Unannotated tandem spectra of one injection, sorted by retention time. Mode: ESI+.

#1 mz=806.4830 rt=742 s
101.075  49, 126.132  32, 133.085  35, 188.097  40, 233.172  44, 256.959  30, 346.947  32, 374.926  38, 379.023  44, 405.033  38, 509.895  63, 529.239  37, 534.416  33, 557.152  67, 590.911  43, 612.414  32, 627.309  89, 653.414  35, 658.459  33, 680.684  37, 700.019  40, 721.476  32, 724.755  32, 748.463  100, 761.501  32, 762.997  37, 769.736  76, 770.424  37, 783.402  32, 788.455  48

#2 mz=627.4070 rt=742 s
189.081  56, 215.056  62, 229.151  81, 232.146  56, 261.159  97, 304.969  72, 318.900  62, 325.905  56, 326.141  62, 330.067  56, 353.068  91, 354.170  56, 374.239  62, 383.942  59, 396.231  62, 402.916  78, 467.009  75, 489.350  62, 543.301  84, 555.342  59, 559.377  66, 565.213  62, 588.779  78, 604.859  100, 610.886  62, 611.387  94, 616.374  62

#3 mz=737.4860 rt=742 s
64.977  3, 175.132  3, 241.173  3, 337.270  3, 344.137  3, 351.155  3, 424.231  3, 425.080  3, 463.413  4, 475.153  3, 503.113  3, 517.270  3, 517.814  5, 538.008  4, 555.880  4, 569.416  10, 599.354  8, 610.365  5, 635.162  3, 656.947  4, 669.662  3, 681.380  3, 695.884  3, 701.906  3, 704.355  4, 708.481  14, 719.481  15, 720.178  4, 728.906  4, 737.494  100

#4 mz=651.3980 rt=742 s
143.074  12, 160.140  5, 177.114  4, 185.079  4, 197.104  5, 239.151  5, 269.125  4, 286.810  5, 315.144  4, 339.238  5, 350.244  5, 386.068  5, 474.710  5, 477.371  7, 514.283  4, 527.385  6, 550.692  5, 578.848  5, 588.459  6, 590.440  5, 590.701  6, 593.397  4, 596.377  5, 611.013  6, 622.388  7, 629.368  4, 629.884  5, 630.464  8, 630.731  6, 651.402  100

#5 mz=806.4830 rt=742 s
112.114  20, 115.079  22, 127.096  24, 180.100  21, 215.121  20, 247.053  20, 306.092  27, 415.281  18, 446.880  31, 504.319  23, 507.316  33, 550.242  18, 598.483  29, 599.263  23, 612.400  24, 613.508  24, 636.545  20, 655.430  20, 674.466  27, 701.514  24, 706.097  21, 720.349  31, 721.362  21, 722.224  20, 749.477  19, 766.137  19, 774.026  33, 780.507  29, 789.505  27, 793.323  27, 806.478  100

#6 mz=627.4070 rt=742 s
129.155  3, 133.083  3, 145.096  3, 151.041  4, 156.027  4, 177.123  4, 203.098  5, 249.122  4, 251.091  4, 293.189  4, 359.696  5, 391.986  3, 401.198  3, 415.248  4, 440.409  9, 447.284  4, 458.274  4, 462.271  3, 462.846  4, 486.383  6, 531.388  4, 543.353  4, 559.134  5, 559.342  4, 560.350  4, 587.323  3, 589.949  3, 593.354  4, 605.994  7, 619.717  7, 621.401  4, 627.404  100

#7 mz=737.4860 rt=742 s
133.089  36, 137.103  42, 175.147  44, 256.173  39, 355.275  56, 391.838  36, 397.198  33, 533.375  39, 561.390  39, 609.414  39, 621.404  77, 626.374  56, 657.082  67, 670.851  100, 685.429  36, 689.919  36, 700.498  55, 703.487  32, 707.466  38, 723.633  36, 723.697  33

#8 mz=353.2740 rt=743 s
72.082  28, 81.069  21, 93.071  15, 130.156  17, 149.052  11, 151.072  16, 161.095  13, 164.879  17, 172.087  15, 185.098  11, 189.133  11, 191.128  15, 198.925  12, 205.163  17, 209.077  12, 211.145  11, 228.092  14, 229.048  18, 229.165  20, 237.108  15, 237.159  12, 245.147  15, 249.155  11, 251.167  20, 253.042  14, 254.874  30, 254.880  14, 279.152  12, 279.219  25, 280.094  11, 280.182  14, 293.183  21, 305.177  12, 307.197  13, 312.330  100, 313.335  33

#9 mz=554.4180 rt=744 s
100.076  10, 116.992  5, 124.073  21, 124.081  21, 128.113  6, 142.082  6, 142.093  30, 182.153  7, 196.177  5, 210.150  8, 224.159  46, 224.169  100, 225.171  9, 238.180  5, 242.174  13, 298.192  5, 298.208  28, 313.271  13, 314.286  6, 316.121  5, 327.302  12, 357.056  6, 379.657  6, 393.374  9, 433.338  6, 458.272  8, 459.326  6, 498.933  6, 508.335  6, 514.373  6, 536.427  8, 536.453  5, 537.436  21, 537.460  7, 543.697  11, 554.423  17

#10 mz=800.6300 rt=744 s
222.090  6, 252.164  7, 312.082  7, 315.678  10, 416.287  7, 426.957  8, 429.096  8, 459.306  6, 496.307  7, 496.991  6, 545.414  20, 573.495  12, 589.534  6, 596.433  9, 598.974  6, 615.398  7, 651.817  8, 670.367  9, 671.982  8, 677.442  7, 712.347  6, 713.658  7, 718.360  10, 732.495  12, 737.426  7, 743.462  6, 754.658  11, 760.524  7, 760.988  8, 763.589  7, 766.369  9, 783.558  6, 800.623  100

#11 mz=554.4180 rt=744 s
124.071  10, 128.069  6, 142.092  22, 203.083  6, 210.145  25, 211.153  8, 211.163  8, 224.162  100, 224.173  90, 225.161  6, 225.172  12, 242.174  14, 250.027  12, 298.199  15, 298.209  12, 313.265  10, 313.280  13, 314.287  6, 320.695  8, 327.288  22, 327.301  18, 346.158  15, 378.414  7, 405.323  10, 417.301  8, 430.350  7, 463.434  6, 468.245  6, 487.211  6, 513.293  13, 514.378  16, 519.422  9, 521.792  7, 536.431  36, 537.435  16, 554.418  26

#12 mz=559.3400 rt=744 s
111.080  15, 149.024  17, 152.110  15, 217.110  21, 219.062  71, 246.112  25, 247.114  24, 250.178  100, 250.189  24, 271.247  14, 275.083  24, 285.239  47, 289.226  39, 321.276  15, 403.287  13, 436.223  19, 489.868  21, 505.454  17, 513.391  13, 514.269  25, 519.314  31, 519.331  15, 520.265  27, 523.396  16, 539.357  19, 541.376  20, 541.438  14

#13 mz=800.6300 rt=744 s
113.135  3, 130.055  3, 149.131  5, 179.106  3, 192.172  3, 240.162  4, 318.130  3, 352.906  5, 353.238  6, 355.068  3, 410.312  3, 422.344  3, 444.831  4, 447.893  4, 480.282  6, 503.271  4, 510.314  3, 525.700  3, 566.307  3, 580.354  4, 613.942  5, 629.372  3, 674.435  4, 719.355  6, 738.464  6, 743.199  4, 744.406  5, 764.487  4, 765.484  4, 777.479  3, 782.634  6, 800.638  100

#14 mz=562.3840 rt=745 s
137.126  45, 169.199  54, 192.071  50, 197.135  41, 201.040  59, 221.078  45, 233.921  50, 237.121  93, 238.953  70, 250.100  43, 265.704  54, 307.154  59, 312.997  41, 395.202  41, 407.790  41, 428.301  45, 456.052  61, 461.314  45, 500.584  41, 503.247  50, 503.291  73, 504.392  46, 507.275  52, 516.400  54, 517.336  43, 521.004  43, 521.355  43, 521.453  50, 522.376  100, 522.411  84, 527.367  57, 539.489  50, 544.398  68, 544.431  70

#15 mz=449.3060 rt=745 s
89.061  3, 134.996  2, 150.138  3, 153.099  2, 156.041  2, 157.068  3, 173.025  2, 183.923  2, 191.089  2, 194.047  2, 194.196  3, 201.068  2, 209.122  2, 210.078  2, 211.063  2, 224.078  3, 271.245  3, 310.037  2, 350.307  4, 360.327  6, 367.168  4, 369.300  100, 370.297  20, 370.309  16, 371.213  3, 375.239  3, 389.295  2, 403.150  2, 403.174  3, 403.205  3, 406.335  20, 407.328  2, 408.228  2, 409.255  17, 432.340  3

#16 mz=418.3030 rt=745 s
85.108  42, 90.972  39, 93.060  31, 133.099  38, 133.105  69, 135.050  31, 145.089  42, 149.022  69, 149.032  47, 149.099  77, 160.990  58, 184.200  34, 189.091  33, 205.105  38, 216.029  41, 221.072  41, 222.113  48, 224.938  36, 237.114  50, 241.039  33, 264.163  38, 277.112  44, 277.146  50, 281.114  34, 319.115  38, 335.160  41, 337.202  50, 365.053  39, 373.226  64, 377.300  75, 378.286  94, 378.302  36, 378.774  34, 400.990  78, 401.224  33, 418.307  100

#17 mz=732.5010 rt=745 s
115.073  6, 165.099  4, 175.136  4, 185.128  8, 223.885  7, 255.167  4, 265.160  5, 279.176  4, 280.180  4, 289.164  5, 374.068  4, 389.230  6, 471.233  5, 489.281  6, 541.395  4, 550.279  4, 603.346  4, 613.443  4, 642.537  6, 647.323  4, 653.468  4, 661.469  6, 665.493  11, 672.276  4, 676.446  4, 683.462  5, 687.329  4, 690.340  4, 692.932  4, 732.497  100

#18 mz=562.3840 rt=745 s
111.043  26, 139.921  35, 147.005  27, 147.066  30, 183.097  52, 236.124  48, 236.132  26, 250.142  30, 253.194  31, 272.195  26, 282.202  69, 307.207  79, 307.227  42, 321.186  70, 359.862  76, 376.322  26, 421.210  37, 422.130  54, 425.322  33, 427.306  83, 430.246  31, 431.252  32, 435.289  27, 439.818  100, 474.433  28, 483.305  31, 490.253  35, 495.337  32, 496.335  27, 516.769  27, 517.333  59, 522.258  28, 522.333  57, 523.135  30, 527.360  58, 545.274  37

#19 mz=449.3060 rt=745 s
89.061  3, 109.103  2, 123.120  3, 124.112  3, 138.034  3, 139.039  3, 149.059  4, 167.111  2, 175.013  3, 182.116  4, 203.020  2, 205.033  3, 248.089  3, 250.180  3, 265.177  3, 269.866  3, 271.139  3, 286.110  3, 321.210  3, 333.285  3, 367.293  3, 368.188  3, 369.300  100, 370.301  30, 381.219  4, 387.176  4, 388.239  3, 403.183  3, 406.341  6, 407.338  4, 408.311  4, 409.246  10, 409.264  19, 410.253  9, 429.275  2, 431.361  2

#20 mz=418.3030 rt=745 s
53.039  14, 71.085  26, 84.044  17, 91.051  22, 93.034  13, 109.105  19, 121.062  19, 125.022  19, 147.079  13, 149.023  74, 152.122  24, 153.070  26, 191.062  13, 217.192  14, 221.076  15, 227.144  19, 246.269  14, 247.053  14, 247.106  17, 267.146  43, 277.160  24, 291.195  28, 294.218  13, 296.208  41, 298.112  15, 306.135  13, 329.112  17, 331.174  19, 331.209  19, 337.323  13, 377.239  14, 377.286  100, 378.292  74, 382.074  15, 400.977  14, 402.169  14

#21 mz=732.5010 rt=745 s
57.030  4, 133.082  5, 166.095  4, 171.117  4, 217.024  4, 226.188  5, 278.000  4, 280.272  5, 282.275  4, 295.123  7, 319.798  8, 338.214  4, 403.218  6, 417.242  12, 473.375  4, 476.362  4, 563.377  4, 578.287  4, 578.388  5, 578.415  6, 616.402  4, 651.484  4, 656.282  5, 664.496  8, 675.496  4, 676.482  7, 688.993  7, 691.268  5, 691.464  6, 715.365  5, 718.539  4, 732.506  100

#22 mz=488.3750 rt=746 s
131.978  36, 167.099  42, 175.037  49, 187.132  64, 191.177  44, 198.191  49, 201.058  51, 232.104  60, 238.118  93, 243.189  49, 247.207  58, 249.188  85, 258.808  84, 259.081  45, 275.064  51, 336.076  36, 338.345  51, 340.249  35, 360.137  42, 377.209  42, 428.246  36, 431.273  51, 441.340  44, 442.331  44, 443.316  38, 443.344  36, 447.117  44, 447.285  100, 447.308  36, 447.324  36, 447.344  36, 448.246  40, 449.285  49, 453.325  44, 471.192  36, 471.350  89

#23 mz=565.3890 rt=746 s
101.060  4, 128.073  5, 159.081  5, 197.080  11, 211.090  8, 228.081  4, 243.095  4, 250.179  4, 258.827  4, 263.242  14, 309.335  5, 321.224  4, 323.178  7, 327.337  5, 351.177  5, 366.007  12, 369.304  15, 371.180  5, 391.280  5, 393.226  5, 394.245  8, 415.278  5, 429.298  9, 430.310  7, 441.787  4, 441.803  11, 442.804  8, 485.196  4, 488.040  4, 494.353  7, 507.259  4, 508.040  4, 509.417  5, 529.339  5, 530.415  12, 565.387  100

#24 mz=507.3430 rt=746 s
133.095  34, 137.056  37, 147.063  22, 179.991  46, 181.083  26, 210.996  64, 211.994  25, 216.063  59, 229.136  22, 245.131  37, 281.096  53, 281.125  36, 285.014  22, 288.956  24, 296.063  22, 302.822  36, 303.150  22, 307.042  29, 369.289  35, 369.304  37, 370.304  40, 401.983  26, 404.114  24, 423.335  100, 447.335  34, 450.269  23, 461.236  43, 461.323  22, 466.286  23, 466.352  91, 467.193  33, 468.308  32, 478.348  27, 489.376  24, 489.439  47, 490.058  28

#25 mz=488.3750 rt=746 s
109.070  8, 187.035  6, 201.113  4, 203.078  4, 216.924  5, 224.137  5, 226.956  10, 233.127  7, 249.042  6, 262.215  7, 265.074  6, 265.089  5, 267.080  4, 281.280  4, 282.808  7, 303.234  4, 330.253  9, 361.321  4, 377.217  4, 426.525  6, 430.166  4, 431.249  7, 446.349  5, 447.272  4, 447.287  9, 447.310  4, 447.331  5, 447.358  10, 453.335  8, 462.229  5, 471.244  8, 471.374  8, 478.981  4, 480.007  5, 488.369  100

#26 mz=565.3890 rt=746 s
85.101  29, 107.092  36, 125.093  38, 133.085  29, 166.125  62, 182.154  36, 211.093  29, 225.883  32, 230.093  67, 231.049  35, 245.075  39, 263.075  30, 265.076  30, 283.126  32, 299.264  48, 310.187  59, 317.214  68, 327.350  52, 329.240  33, 331.100  30, 353.329  32, 355.285  29, 380.268  32, 397.244  41, 421.307  29, 422.258  29, 442.797  35, 442.814  52, 443.186  35, 460.962  61, 464.979  33, 477.326  33, 487.414  30, 507.281  48, 524.370  30, 530.410  100

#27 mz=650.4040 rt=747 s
164.075  4, 166.075  3, 210.154  3, 240.203  5, 303.884  3, 324.063  3, 339.198  3, 406.913  3, 436.378  3, 475.339  3, 486.338  3, 534.354  3, 562.853  3, 569.004  3, 585.412  4, 601.476  7, 603.437  3, 609.360  5, 615.419  4, 615.508  3, 620.919  3, 623.338  11, 623.365  3, 628.385  5, 633.143  3, 640.370  4, 650.408  100

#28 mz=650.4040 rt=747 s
201.108  2, 265.174  3, 277.178  2, 337.169  2, 347.206  2, 404.328  2, 405.281  3, 447.137  3, 466.443  2, 481.297  3, 497.185  2, 519.152  2, 520.360  2, 538.420  5, 546.959  2, 568.209  2, 587.509  4, 600.732  2, 602.724  2, 630.743  4, 631.839  2, 648.237  2, 650.413  100

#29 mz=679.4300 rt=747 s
99.078  4, 117.089  6, 152.153  6, 212.106  7, 219.097  4, 257.074  5, 286.203  5, 289.152  5, 295.010  6, 299.259  5, 301.068  6, 349.273  5, 417.304  6, 423.196  6, 446.218  7, 486.311  4, 498.434  4, 501.384  5, 518.861  6, 524.329  19, 551.337  5, 568.969  5, 569.336  6, 583.355  4, 592.412  4, 621.080  5, 643.395  5, 643.422  4, 644.389  4, 661.419  4, 670.460  4, 679.424  100

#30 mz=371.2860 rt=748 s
55.055  8, 83.041  7, 83.049  44, 83.054  21, 84.058  9, 101.060  50, 101.066  16, 101.074  15, 111.043  100, 111.050  36, 112.049  8, 117.090  7, 129.051  14, 129.056  25, 153.100  10, 167.116  12, 184.898  21, 184.984  11, 202.125  9, 204.114  9, 214.063  17, 217.124  7, 218.101  10, 231.197  7, 238.138  7, 243.182  11, 245.116  9, 247.145  8, 253.012  7, 266.190  8, 279.184  7, 294.052  8, 299.049  8, 307.065  8, 328.182  8, 353.285  14

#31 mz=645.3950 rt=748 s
83.082  17, 100.118  30, 117.093  36, 131.068  21, 131.081  54, 203.168  22, 271.193  45, 296.185  20, 326.144  23, 354.212  39, 396.468  20, 413.278  17, 471.237  17, 472.237  17, 475.303  100, 487.334  26, 518.292  17, 563.168  17, 569.105  18, 585.334  17, 601.434  17, 604.355  20, 611.874  48, 612.399  44, 612.913  66, 617.349  23, 635.321  17

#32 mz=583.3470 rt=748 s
71.087  51, 117.091  48, 133.092  100, 168.098  28, 177.113  48, 183.114  26, 227.030  29, 229.202  33, 259.166  41, 268.000  42, 293.103  29, 328.210  30, 333.191  33, 341.193  28, 350.060  36, 351.128  33, 351.196  26, 371.211  58, 371.237  28, 375.294  32, 411.325  39, 427.310  29, 495.818  29, 501.049  72, 536.680  26, 542.324  59, 562.852  38

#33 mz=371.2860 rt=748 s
57.072  6, 71.085  6, 83.046  6, 83.059  5, 101.060  100, 111.047  89, 129.056  11, 132.083  5, 140.069  8, 149.063  9, 157.103  5, 166.119  6, 175.070  8, 177.125  7, 180.141  8, 203.087  6, 220.985  6, 227.181  5, 247.032  7, 256.265  5, 263.086  7, 301.048  6, 323.183  5, 326.345  12, 329.213  6, 342.396  17, 355.072  5, 371.283  34

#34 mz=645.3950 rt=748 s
95.048  8, 121.098  6, 133.083  5, 157.102  5, 171.028  5, 175.103  7, 177.145  7, 197.068  5, 229.126  11, 232.107  5, 249.163  6, 269.140  5, 273.101  6, 306.177  6, 323.228  26, 362.198  5, 433.225  5, 439.313  5, 503.225  7, 529.360  7, 533.339  6, 544.381  6, 594.853  11, 595.638  6, 599.435  6, 602.445  8, 612.422  23, 627.462  5, 629.143  6, 645.401  100

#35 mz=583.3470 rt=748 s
117.091  34, 131.072  39, 133.082  42, 133.090  90, 144.076  31, 151.149  31, 155.078  31, 190.120  39, 191.141  100, 201.108  56, 208.129  64, 211.205  33, 225.883  48, 226.738  34, 254.202  39, 261.077  33, 265.180  34, 265.195  56, 303.153  31, 359.075  34, 381.685  34, 415.273  31, 419.108  31, 424.140  39, 479.372  34, 496.068  33, 547.442  47, 548.364  48, 548.443  37, 555.345  31, 556.366  31, 576.345  31

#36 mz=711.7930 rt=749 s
133.084  29, 197.136  65, 228.037  29, 244.159  29, 247.099  41, 249.168  32, 266.177  29, 276.038  38, 294.131  37, 303.190  37, 332.217  34, 366.229  32, 405.233  29, 443.301  49, 456.328  38, 461.267  31, 473.882  37, 496.344  31, 507.437  66, 513.309  35, 542.833  38, 549.498  34, 555.439  88, 575.280  31, 578.366  34, 611.232  31, 641.303  43, 663.429  57, 666.480  46, 678.654  100, 711.797  29

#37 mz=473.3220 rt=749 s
179.070  12, 181.110  7, 189.049  6, 193.075  7, 197.072  7, 198.046  8, 207.098  8, 213.105  8, 227.025  6, 229.088  10, 245.133  10, 288.143  7, 296.334  7, 306.124  7, 340.189  8, 362.184  9, 372.256  6, 376.166  7, 389.203  6, 390.967  12, 399.236  7, 416.044  8, 420.257  6, 427.301  13, 427.317  7, 429.197  7, 433.257  7, 433.370  9, 446.249  7, 455.112  7, 455.207  7, 473.329  100

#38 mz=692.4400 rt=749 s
117.092  7, 133.082  7, 219.003  9, 221.069  14, 231.184  17, 247.079  7, 251.099  7, 274.953  7, 280.125  7, 348.875  9, 351.251  7, 359.044  8, 415.301  9, 430.169  8, 457.255  12, 489.270  7, 507.342  33, 537.539  11, 551.509  15, 573.410  20, 601.428  7, 607.397  7, 607.881  10, 625.365  7, 647.442  7, 663.453  8, 665.438  7, 676.001  9, 692.439  100

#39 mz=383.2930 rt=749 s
83.082  26, 95.094  39, 97.097  57, 99.050  36, 105.076  32, 109.024  40, 137.130  27, 142.943  31, 147.126  35, 157.102  100, 159.115  51, 164.932  40, 175.117  70, 185.125  26, 193.082  39, 199.151  32, 206.168  61, 207.067  32, 212.054  39, 214.176  30, 221.113  40, 230.163  26, 231.093  27, 237.146  45, 239.101  26, 253.102  53, 254.863  27, 271.252  27, 299.278  32, 301.086  32, 307.193  28, 327.221  27, 343.221  27, 365.207  30, 366.230  36, 383.289  38

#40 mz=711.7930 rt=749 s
133.092  37, 157.100  42, 169.059  27, 184.073  31, 219.136  55, 232.147  33, 241.113  42, 309.133  31, 345.177  29, 350.375  41, 408.252  29, 441.195  45, 441.259  27, 444.306  28, 463.127  37, 510.340  32, 576.875  31, 583.488  50, 583.967  100, 598.400  28, 627.911  29, 634.413  29, 649.468  40, 669.461  79, 698.185  31

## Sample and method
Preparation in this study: Root exudates analyzed by UPLC coupled to Xevo G2-XS Q-TOF mass spectrometer in fast DDA mode.
Run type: pooled QC
Study: CoverCrop RootExudates LCMS/MS DDA
Keywords: cover crops
Accession: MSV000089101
